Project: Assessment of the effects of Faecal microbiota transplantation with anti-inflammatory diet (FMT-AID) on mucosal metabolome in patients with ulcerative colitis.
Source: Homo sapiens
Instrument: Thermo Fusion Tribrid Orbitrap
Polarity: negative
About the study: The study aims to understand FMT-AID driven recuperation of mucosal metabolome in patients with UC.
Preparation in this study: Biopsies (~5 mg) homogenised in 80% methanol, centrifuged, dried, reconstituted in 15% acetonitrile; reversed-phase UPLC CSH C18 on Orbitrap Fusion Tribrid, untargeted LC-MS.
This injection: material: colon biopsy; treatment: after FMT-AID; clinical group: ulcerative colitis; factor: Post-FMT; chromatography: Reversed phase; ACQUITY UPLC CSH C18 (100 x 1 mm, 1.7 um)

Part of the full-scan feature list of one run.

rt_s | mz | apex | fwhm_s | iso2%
423 | 701.364 | 1.4e4 | 11 | -
424 | 434.131 | 1.5e5 | 35 | -
424 | 194.040 | 1.0e5 | 35 | -
424 | 661.872 | 9.0e4 | 9 | -
424 | 194.050 | 5.0e4 | 23 | -
424 | 226.036 | 4.2e4 | 57 | -
424 | 727.271 | 4.0e4 | 7 | -
424 | 316.188 | 3.7e4 | 11 | -
424 | 515.284 | 3.0e4 | 11 | -
424 | 203.092 | 2.8e4 | 9 | -
424 | 438.567 | 2.7e4 | 145 | -
424 | 222.041 | 2.1e4 | 53 | -
424 | 308.039 | 1.9e4 | 65 | -
424 | 109.029 | 1.5e4 | 51 | -
424 | 215.093 | 1.4e4 | 74 | -
424 | 502.119 | 1.4e4 | 17 | -
426 | 172.098 | 3.2e4 | 11 | -
426 | 193.034 | 1.3e4 | 18 | -
428 | 240.052 | 1.2e5 | 58 | -
428 | 208.025 | 5.7e4 | 53 | -
428 | 254.067 | 3.5e4 | 55 | -
428 | 251.977 | 2.4e4 | 46 | -
428 | 358.199 | 2.3e4 | 9 | -
428 | 327.073 | 2.2e4 | 30 | -
428 | 216.028 | 1.5e4 | 51 | -
428 | 330.937 | 1.2e4 | 27 | -
430 | 154.015 | 1.1e5 | 13 | -
430 | 183.030 | 2.6e4 | 50 | -
430 | 406.098 | 2.3e4 | 37 | -
430 | 330.204 | 2.2e4 | 9 | -
430 | 683.281 | 2.0e4 | 7 | -
430 | 196.061 | 1.7e4 | 71 | -
430 | 410.048 | 1.4e4 | 148 | -
432 | 192.031 | 1.3e5 | 50 | -
432 | 652.296 | 4.3e4 | 11 | -
432 | 124.040 | 2.6e4 | 53 | -
432 | 108.022 | 2.4e4 | 58 | -
432 | 325.029 | 2.0e4 | 65 | -
432 | 602.317 | 1.9e4 | 7 | -
432 | 310.974 | 1.4e4 | 57 | -
433 | 248.974 | 7.8e4 | 43 | -
433 | 292.044 | 5.3e4 | 51 | -
433 | 136.040 | 3.5e4 | 57 | -
433 | 312.946 | 1.9e4 | 43 | -
433 | 116.926 | 1.4e4 | 32 | -
433 | 360.032 | 1.2e4 | 25 | -
435 | 394.163 | 9.3e4 | 12 | -
435 | 260.018 | 3.5e4 | 49 | -
435 | 265.120 | 3.4e4 | 12 | -
435 | 378.168 | 2.9e4 | 7 | -
435 | 258.039 | 2.9e4 | 7 | -
435 | 320.908 | 1.6e4 | 57 | -
435 | 401.241 | 1.4e4 | 11 | -
437 | 180.030 | 2.0e5 | 64 | -
437 | 180.067 | 1.6e5 | 44 | -
437 | 194.051 | 1.4e5 | 51 | -
437 | 373.210 | 6.1e4 | 11 | -
437 | 287.053 | 5.8e4 | 44 | -
437 | 181.072 | 4.4e4 | 11 | -
437 | 256.083 | 4.0e4 | 44 | -
437 | 341.993 | 2.1e4 | 51 | -
437 | 194.034 | 1.9e4 | 34 | -
437 | 309.107 | 1.9e4 | 7 | -
437 | 243.071 | 1.8e4 | 51 | -
437 | 256.077 | 1.7e4 | 7 | -
437 | 193.246 | 1.3e4 | 30 | -
437 | 207.015 | 1.2e4 | 9 | -
439 | 164.035 | 1.3e5 | 53 | -
439 | 405.095 | 1.0e5 | 39 | -
439 | 406.957 | 5.2e4 | 53 | -
439 | 328.940 | 3.5e4 | 57 | -
439 | 318.911 | 3.1e4 | 39 | -
439 | 173.468 | 2.5e4 | 76 | -
439 | 391.992 | 2.2e4 | 60 | -
439 | 222.950 | 1.8e4 | 75 | -
439 | 356.009 | 1.5e4 | 34 | -
439 | 441.093 | 1.4e4 | 30 | -
439 | 330.009 | 1.4e4 | 45 | -
439 | 406.136 | 1.3e4 | 124 | -
439 | 306.979 | 1.3e4 | 37 | -
439 | 136.964 | 1.2e4 | 68 | -
441 | 735.381 | 1.8e5 | 9 | -
441 | 285.171 | 1.6e5 | 7 | -
441 | 324.990 | 6.7e4 | 55 | -
441 | 528.230 | 4.7e4 | 9 | -
441 | 504.230 | 3.6e4 | 7 | -
441 | 233.007 | 2.7e4 | 16 | -
441 | 496.217 | 2.6e4 | 16 | -
441 | 309.035 | 2.5e4 | 43 | -
441 | 659.245 | 2.0e4 | 11 | -
441 | 134.025 | 1.9e4 | 59 | -
441 | 419.110 | 1.9e4 | 36 | -
441 | 292.023 | 1.7e4 | 50 | -
441 | 474.944 | 1.6e4 | 57 | -
441 | 283.942 | 1.4e4 | 59 | -
441 | 321.989 | 1.4e4 | 41 | -
441 | 363.959 | 1.4e4 | 46 | -
441 | 194.067 | 1.4e4 | 29 | -
442 | 333.964 | 5.1e4 | 60 | -
442 | 731.834 | 3.1e4 | 41 | -
442 | 257.104 | 2.6e4 | 7 | -
442 | 729.381 | 1.8e4 | 7 | -
442 | 297.967 | 1.6e4 | 52 | -
442 | 194.058 | 1.3e4 | 34 | -
442 | 274.974 | 1.3e4 | 43 | -
442 | 320.063 | 1.2e4 | 16 | -
444 | 602.223 | 7.3e4 | 9 | -
444 | 786.402 | 3.9e4 | 7 | -
444 | 696.359 | 3.4e4 | 9 | -
444 | 746.339 | 2.5e4 | 12 | -
444 | 361.959 | 2.0e4 | 52 | -
444 | 314.005 | 1.6e4 | 62 | -
444 | 292.964 | 1.3e4 | 48 | -
444 | 209.046 | 1.2e4 | 14 | -
446 | 338.969 | 2.6e5 | 57 | -
446 | 276.969 | 2.4e5 | 50 | -
446 | 193.039 | 2.1e5 | 45 | -
446 | 252.005 | 2.0e5 | 64 | 29
446 | 194.041 | 1.6e5 | 27 | -
446 | 194.053 | 7.1e4 | 32 | -
446 | 542.737 | 5.9e4 | 7 | -
446 | 194.054 | 5.1e4 | 16 | -
446 | 740.349 | 5.1e4 | 7 | -
446 | 388.951 | 4.6e4 | 55 | -
446 | 398.009 | 4.3e4 | 64 | -
446 | 313.996 | 4.2e4 | 51 | -
446 | 479.069 | 2.4e4 | 36 | -
446 | 291.977 | 2.2e4 | 39 | -
446 | 336.974 | 2.1e4 | 34 | -
446 | 528.268 | 2.1e4 | 7 | -
446 | 172.040 | 1.9e4 | 21 | -
446 | 334.974 | 1.7e4 | 46 | -
446 | 457.087 | 1.4e4 | 30 | -
446 | 204.066 | 1.3e4 | 14 | -
446 | 401.952 | 1.3e4 | 20 | -
448 | 199.059 | 2.4e5 | 11 | -
448 | 389.100 | 1.2e5 | 25 | -
448 | 495.211 | 1.0e5 | 9 | -
448 | 213.994 | 9.8e4 | 11 | -
448 | 324.004 | 8.4e4 | 55 | -
448 | 107.038 | 5.7e4 | 53 | -
448 | 348.107 | 5.6e4 | 9 | -
448 | 216.049 | 4.7e4 | 11 | -
448 | 922.466 | 4.3e4 | 5 | -
448 | 178.015 | 3.8e4 | 48 | -
448 | 189.030 | 3.8e4 | 11 | -
448 | 442.011 | 3.6e4 | 34 | -
448 | 85.066 | 3.4e4 | 9 | -
448 | 294.971 | 3.4e4 | 39 | -
448 | 319.992 | 3.3e4 | 64 | -
448 | 261.030 | 2.9e4 | 11 | -
448 | 347.980 | 2.6e4 | 48 | -
448 | 267.047 | 2.3e4 | 11 | -
448 | 275.994 | 1.7e4 | 7 | -
448 | 306.060 | 1.4e4 | 50 | -
448 | 292.014 | 1.3e4 | 35 | -
448 | 387.980 | 1.2e4 | 39 | -
449 | 330.021 | 1.6e5 | 64 | -
449 | 391.199 | 7.6e4 | 7 | -
449 | 673.805 | 6.3e4 | 7 | -
449 | 195.043 | 5.3e4 | 55 | -
449 | 241.065 | 4.6e4 | 21 | -
449 | 277.156 | 4.0e4 | 13 | -
449 | 167.035 | 2.2e4 | 11 | -
449 | 293.115 | 1.9e4 | 7 | -
449 | 277.968 | 1.9e4 | 52 | -
449 | 113.061 | 1.3e4 | 117 | -
449 | 244.083 | 1.3e4 | 48 | -
451 | 845.888 | 1.2e5 | 5 | -
451 | 194.056 | 3.5e4 | 36 | -
451 | 465.996 | 1.6e4 | 60 | -
453 | 357.215 | 2.0e4 | 18 | -
453 | 744.392 | 1.9e4 | 9 | -
453 | 347.012 | 1.7e4 | 62 | -
453 | 701.302 | 1.6e4 | 9 | -
455 | 194.041 | 1.5e5 | 29 | -
455 | 203.092 | 5.0e4 | 7 | -
455 | 725.434 | 4.2e4 | 7 | -
455 | 458.263 | 3.7e4 | 9 | -
455 | 542.284 | 1.2e4 | 7 | -
457 | 186.114 | 2.1e5 | 7 | -
457 | 194.042 | 1.2e5 | 16 | -
457 | 340.225 | 8.4e4 | 9 | -
457 | 819.911 | 4.6e4 | 5 | -
457 | 146.923 | 3.9e4 | 29 | -
457 | 230.104 | 2.1e4 | 11 | -
457 | 321.095 | 1.9e4 | 7 | -
457 | 300.193 | 1.9e4 | 11 | -
457 | 462.068 | 1.3e4 | 173 | -
458 | 159.066 | 1.1e5 | 11 | -
458 | 172.098 | 9.1e4 | 9 | -
458 | 514.300 | 5.7e4 | 7 | -
458 | 473.226 | 4.4e4 | 7 | -
458 | 415.221 | 2.9e4 | 13 | -
458 | 329.125 | 1.9e4 | 16 | -
460 | 458.194 | 8.7e4 | 13 | -
460 | 209.082 | 5.7e4 | 5 | -
460 | 401.063 | 4.3e4 | 16 | -
460 | 506.190 | 3.2e4 | 16 | -
460 | 436.173 | 2.9e4 | 13 | -
